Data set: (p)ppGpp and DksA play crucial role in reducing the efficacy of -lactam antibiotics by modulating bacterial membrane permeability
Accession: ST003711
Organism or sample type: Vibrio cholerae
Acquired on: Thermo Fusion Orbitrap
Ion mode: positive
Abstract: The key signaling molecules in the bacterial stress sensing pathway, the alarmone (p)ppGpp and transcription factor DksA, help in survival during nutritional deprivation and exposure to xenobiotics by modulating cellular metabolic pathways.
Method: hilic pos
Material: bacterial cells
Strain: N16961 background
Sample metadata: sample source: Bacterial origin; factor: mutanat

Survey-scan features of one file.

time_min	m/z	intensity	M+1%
5.30	341.191	1.3e4	-
5.30	378.675	1.3e4	-
5.30	452.608	1.1e4	-
5.30	189.890	8.8e3	-
5.30	222.796	8.3e3	-
5.30	622.439	6.8e3	-
5.30	296.729	6.0e3	-
5.30	676.403	5.7e3	-
5.30	927.316	5.5e3	-
5.30	282.752	5.1e3	-
5.30	901.431	4.4e3	-
5.33	339.276	5.4e4	19
5.33	396.647	2.2e4	-
5.33	158.118	1.9e4	-
5.33	162.076	1.8e4	-
5.33	255.207	1.3e4	-
5.33	230.096	9.1e3	-
5.33	486.317	7.9e3	-
5.33	304.743	7.8e3	-
5.33	604.468	7.5e3	-
5.33	188.128	7.3e3	-
5.33	162.112	7.3e3	-
5.33	864.528	6.9e3	-
5.33	334.303	6.7e3	-
5.33	417.234	6.0e3	-
5.33	885.457	6.0e3	-
5.33	506.546	6.0e3	-
5.33	219.134	5.5e3	-
5.33	929.314	4.6e3	-
5.36	423.269	4.3e4	59
5.36	320.717	3.1e4	-
5.36	688.156	1.2e4	-
5.36	194.946	1.1e4	-
5.36	692.377	6.8e3	-
5.36	324.711	6.7e3	-
5.36	495.601	5.9e3	-
5.36	278.196	5.8e3	-
5.36	654.412	5.1e3	-
5.36	596.453	4.9e3	-
5.36	524.518	4.5e3	-
5.36	172.153	4.5e3	-
5.39	310.183	4.1e4	-
5.39	208.144	2.9e4	-
5.39	232.902	1.3e4	-
5.39	306.834	1.1e4	-
5.39	221.042	1.1e4	-
5.39	290.860	9.9e3	-
5.39	268.878	9.6e3	-
5.39	526.541	8.4e3	-
5.39	619.359	8.3e3	-
5.39	694.374	7.6e3	-
5.39	437.642	7.6e3	-
5.39	497.598	7.5e3	-
5.39	432.614	5.5e3	-
5.39	197.001	5.4e3	-
5.39	184.181	5.2e3	-
5.39	366.790	4.8e3	-
5.42	266.175	5.2e4	-
5.42	452.360	4.6e4	-
5.42	169.037	7.4e3	-
5.42	283.225	6.7e3	-
5.42	525.281	5.7e3	-
5.42	370.661	5.1e3	-
5.45	239.106	4.7e4	-
5.45	138.055	2.3e4	-
5.45	262.972	2.3e4	-
5.45	277.062	2.2e4	-
5.45	300.928	1.8e4	-
5.45	206.048	1.7e4	-
5.45	531.343	1.2e4	-
5.45	374.860	1.2e4	-
5.45	479.187	1.1e4	-
5.45	118.123	1.0e4	-
5.45	166.052	1.0e4	-
5.45	284.954	9.1e3	-
5.45	224.793	8.5e3	-
5.45	115.050	4.7e3	-
5.48	275.188	4.6e4	47
5.48	198.076	4.0e4	-
5.48	565.444	2.7e4	-
5.48	148.097	2.4e4	-
5.48	446.591	7.3e3	-
5.48	364.854	6.3e3	-
5.48	188.165	6.2e3	-
5.48	187.126	5.0e3	-
5.48	310.310	4.9e3	-
5.48	306.243	4.8e3	-
5.48	722.510	4.4e3	-
5.48	101.096	4.4e3	-
5.51	228.087	4.1e4	13
5.51	453.168	1.6e4	-
5.51	542.514	1.5e4	-
5.51	193.998	1.4e4	-
5.51	148.060	1.3e4	-
5.51	267.218	1.2e4	-
5.51	593.366	9.8e3	-
5.51	226.155	7.5e3	-
5.51	456.602	7.2e3	-
5.51	314.988	6.8e3	-
5.51	450.611	5.5e3	-
5.51	320.773	5.2e3	-
5.51	611.185	5.2e3	-
5.51	155.118	5.1e3	-
5.51	125.107	4.7e3	-
5.51	191.104	4.3e3	-
5.53	263.070	3.9e4	-
5.53	432.238	2.6e4	-
5.53	136.076	1.7e4	-
5.53	474.268	7.6e3	-
5.53	127.098	6.9e3	-
5.53	530.535	6.8e3	-
5.53	302.746	6.7e3	-
5.53	490.548	6.4e3	-
5.53	316.727	6.3e3	-
5.53	540.517	5.8e3	-
5.53	300.753	5.4e3	-
5.53	151.097	5.2e3	-
5.53	564.480	4.6e3	-
5.53	585.507	4.3e3	-
5.56	215.139	4.0e4	-
5.56	244.166	2.8e4	-
5.56	165.055	1.4e4	-
5.56	268.166	1.2e4	-
5.56	202.144	1.1e4	-
5.56	708.351	7.3e3	-
5.56	678.400	6.2e3	-
5.56	203.022	5.9e3	-
5.56	306.740	5.3e3	-
5.56	155.974	5.1e3	-
5.56	172.851	5.0e3	-
5.59	340.271	3.6e4	-
5.59	346.197	1.7e4	-
5.59	272.247	1.5e4	-
5.59	250.180	1.2e4	-
5.59	538.163	5.0e3	-
5.59	289.237	4.9e3	-
5.59	556.491	4.9e3	-
5.59	271.806	4.3e3	-
5.59	696.371	4.3e3	-
5.62	70.065	4.3e4	-
5.62	175.144	3.1e4	-
5.62	322.970	2.6e4	-
5.62	191.982	2.6e4	-
5.62	285.014	1.9e4	-
5.62	134.118	1.6e4	-
5.62	330.915	1.1e4	-
5.62	183.061	9.6e3	-
5.62	176.008	9.3e3	-
5.62	220.154	7.8e3	-
5.62	306.996	7.1e3	-
5.62	265.915	6.5e3	-
5.62	404.848	6.5e3	-
5.62	248.838	6.1e3	-
5.62	406.845	5.8e3	-
5.62	474.574	5.7e3	-
5.62	158.996	5.1e3	-
5.62	306.300	4.7e3	-
5.62	332.913	4.1e3	-
5.65	329.164	5.6e4	17
5.65	227.175	4.7e4	-
5.65	159.113	1.9e4	-
5.65	199.039	1.2e4	-
5.65	84.081	9.8e3	-
5.65	141.005	9.6e3	-
5.65	154.005	9.4e3	-
5.65	314.941	8.7e3	-
5.65	170.854	8.0e3	-
5.65	199.192	6.8e3	-
5.65	158.096	5.4e3	-
5.65	241.008	5.4e3	-
5.65	435.645	5.0e3	-
5.65	371.256	4.5e3	-
5.68	340.260	5.7e4	17
5.68	203.139	2.7e4	-
5.68	434.313	2.6e4	-
5.68	222.941	2.6e4	-
5.68	414.215	1.9e4	-
5.68	204.159	1.6e4	-
5.68	174.149	1.5e4	-
5.68	167.048	1.4e4	-
5.68	415.212	1.4e4	-
5.68	199.001	1.1e4	-
5.68	334.829	1.1e4	-
5.68	260.897	9.7e3	-
5.68	206.967	7.7e3	-
5.68	270.885	7.5e3	-
5.68	416.214	6.9e3	-
5.68	112.979	6.3e3	-
5.68	408.762	6.3e3	-
5.68	318.855	6.2e3	-
5.68	345.738	6.1e3	-
5.68	316.187	6.0e3	-
5.71	161.092	2.0e4	-
5.71	122.925	1.6e4	-
5.71	98.975	1.6e4	-
5.71	127.050	1.5e4	-
5.71	124.024	1.2e4	-
5.71	534.277	1.2e4	-
5.71	227.223	1.1e4	-
5.71	278.952	1.1e4	-
5.71	921.508	1.1e4	-
5.71	213.207	1.1e4	-
5.71	220.902	7.3e3	-
5.71	98.919	6.9e3	-
5.71	301.133	6.4e3	-
5.71	511.575	5.6e3	-
5.71	214.963	5.3e3	-
5.71	170.129	5.3e3	-
5.74	453.344	3.6e4	-
5.74	253.202	2.8e4	-
5.74	566.428	2.4e4	-
5.74	142.035	2.3e4	-
5.74	180.978	1.3e4	-
5.74	679.512	1.1e4	-
5.74	278.956	1.0e4	-
5.74	104.992	1.0e4	-
5.74	215.175	8.3e3	-
5.74	246.840	8.1e3	-
5.74	316.920	7.2e3	-
5.74	220.941	7.1e3	-
5.74	129.139	6.9e3	-
5.74	310.260	4.4e3	-
5.74	268.831	4.3e3	-
5.74	73.076	4.3e3	-
5.77	200.092	4.3e4	-
5.77	218.943	4.0e4	-
5.77	196.952	3.6e4	-
5.77	469.339	1.7e4	-
5.77	236.915	1.7e4	-
5.77	184.045	1.4e4	-
5.77	396.802	1.2e4	-
5.77	223.119	1.0e4	-
5.77	582.423	9.9e3	-
5.77	262.912	9.5e3	-
5.77	79.990	7.9e3	-
5.77	252.181	7.2e3	-
5.77	244.792	6.4e3	-
5.77	143.995	5.2e3	-
5.77	168.862	4.8e3	-
5.77	427.378	4.8e3	-
5.77	217.118	4.4e3	-
5.80	229.155	2.1e4	-
5.80	146.165	1.6e4	-
5.80	132.150	1.4e4	-
5.80	251.967	1.3e4	-
5.80	242.795	9.6e3	-
5.80	78.956	6.7e3	-
5.80	166.054	6.5e3	-
5.80	336.845	6.4e3	-
5.80	226.821	6.0e3	-
5.80	172.908	5.8e3	-
5.80	274.246	5.6e3	-
5.80	96.928	5.4e3	-
5.80	262.978	5.2e3	-
5.80	400.671	5.1e3	-
5.80	144.928	5.0e3	-
5.80	250.808	4.7e3	-
5.80	322.770	4.5e3	-
5.80	228.818	4.4e3	-
5.80	392.658	4.2e3	-
5.80	257.248	4.2e3	-
5.83	176.875	5.4e4	-
5.83	294.929	2.7e4	-
5.83	160.901	2.5e4	-
5.83	120.966	1.8e4	-
5.83	236.149	1.7e4	-
5.83	198.112	1.0e4	-
5.83	213.934	7.4e3	-
5.83	202.969	6.8e3	-
5.83	100.076	6.4e3	-
5.83	199.206	6.3e3	-
5.83	344.818	5.4e3	-
5.83	310.764	5.3e3	-
5.83	218.034	5.1e3	-
5.83	384.696	5.1e3	-
5.83	376.684	4.4e3	-
5.83	293.196	4.2e3	-
5.86	259.092	2.4e4	-
5.86	542.069	2.1e4	-
5.86	141.114	2.1e4	-
5.86	335.004	1.9e4	-
5.86	178.873	1.2e4	-
5.86	216.226	1.0e4	-
5.86	372.960	8.5e3	-
5.86	332.894	7.9e3	-
5.86	260.186	7.5e3	-
5.86	319.030	7.1e3	-
5.86	340.187	4.8e3	-
5.86	580.025	4.6e3	-
5.86	117.114	4.2e3	-
5.89	178.107	4.2e4	-
5.89	218.139	2.1e4	-
5.89	207.098	9.7e3	-
5.89	299.100	9.2e3	-
5.89	302.751	7.8e3	-
5.89	337.056	7.6e3	-
5.89	318.725	7.2e3	-
5.89	357.240	6.8e3	-
5.89	208.133	4.9e3	-
5.92	261.145	5.7e4	-
5.92	473.265	3.9e4	-
5.92	94.930	3.4e4	-
5.92	359.007	3.3e4	-
5.92	824.120	2.5e4	-
5.92	848.089	2.3e4	-
5.92	394.964	2.1e4	-
5.92	392.985	1.8e4	-
5.92	430.923	1.8e4	-
5.92	390.988	1.8e4	-
5.92	396.963	1.5e4	-
5.92	148.097	1.1e4	-
5.92	144.102	1.0e4	-
5.92	275.160	9.0e3	-
5.92	348.177	8.5e3	-
5.92	434.919	7.6e3	-
5.92	250.165	4.4e3	-
5.95	161.092	3.9e4	-
5.95	392.967	3.3e4	-
5.95	139.098	2.1e4	-
5.95	806.079	2.0e4	-
5.95	923.713	1.2e4	73
5.95	252.108	9.4e3	-
5.95	85.076	8.5e3	-
5.95	210.941	6.1e3	-
5.95	304.150	6.0e3	-
5.95	248.186	4.8e3	-
5.98	190.107	3.5e4	-
5.98	673.947	2.8e4	-
5.98	246.109	1.7e4	-
5.98	173.128	1.1e4	-
5.98	354.012	8.6e3	-
5.98	334.161	6.9e3	-
5.98	358.197	5.3e3	-
5.98	144.150	4.5e3	-
6.01	718.066	5.3e4	-
6.01	470.047	5.3e4	-
6.01	582.061	5.0e4	-
6.01	615.973	3.6e4	-
6.01	620.017	3.5e4	-
6.01	276.108	3.3e4	-
6.01	631.947	3.3e4	-
6.01	386.186	2.2e4	-
6.01	377.033	2.2e4	-
6.01	827.163	2.2e4	-
6.01	448.935	2.2e4	-
6.01	756.022	2.1e4	-
6.01	558.063	1.8e4	-
6.01	117.102	1.8e4	-
6.01	721.956	1.7e4	-
6.01	923.461	1.7e4	98
6.01	371.017	1.5e4	-
6.01	146.081	1.3e4	-
6.01	508.003	1.1e4	-
6.01	283.984	9.3e3	-
6.01	220.082	8.5e3	-
6.01	376.102	8.0e3	-
6.01	174.160	6.8e3	-
6.01	435.316	6.0e3	-
6.01	208.118	4.2e3	-
6.04	684.001	5.4e4	20
6.04	308.091	5.2e4	-
6.04	371.025	5.1e4	-
6.04	757.265	3.8e4	39
6.04	625.116	3.5e4	-
6.04	500.058	2.9e4	-
6.04	630.071	2.8e4	-
6.04	199.157	2.7e4	37
6.04	375.115	2.6e4	-
6.04	668.027	2.4e4	-
6.04	355.051	2.1e4	-
6.04	244.058	2.1e4	-
6.04	648.273	2.0e4	-
6.04	333.061	2.0e4	-
6.04	397.306	1.8e4	-
6.04	285.085	1.8e4	-
6.04	480.114	1.6e4	-
6.04	227.079	1.5e4	-
6.04	192.024	1.3e4	-
6.04	556.025	1.2e4	-
6.04	530.069	1.0e4	-
6.04	486.043	9.7e3	-
6.04	318.166	9.6e3	-
6.04	232.058	8.7e3	-
6.04	176.092	7.8e3	-
6.04	302.196	7.6e3	-
6.04	254.123	7.4e3	-
6.04	359.266	6.6e3	-
6.04	138.055	5.2e3	-
6.07	457.112	4.1e4	18
6.07	257.124	3.7e4	-
6.07	189.123	3.6e4	-
6.07	332.182	2.9e4	-
6.07	149.058	2.6e4	-
6.07	193.118	2.5e4	-
6.07	405.807	2.0e4	-
6.07	346.047	2.0e4	-
6.07	227.034	2.0e4	-
6.07	469.277	2.0e4	-
6.07	462.349	1.6e4	-
6.07	381.878	1.6e4	-
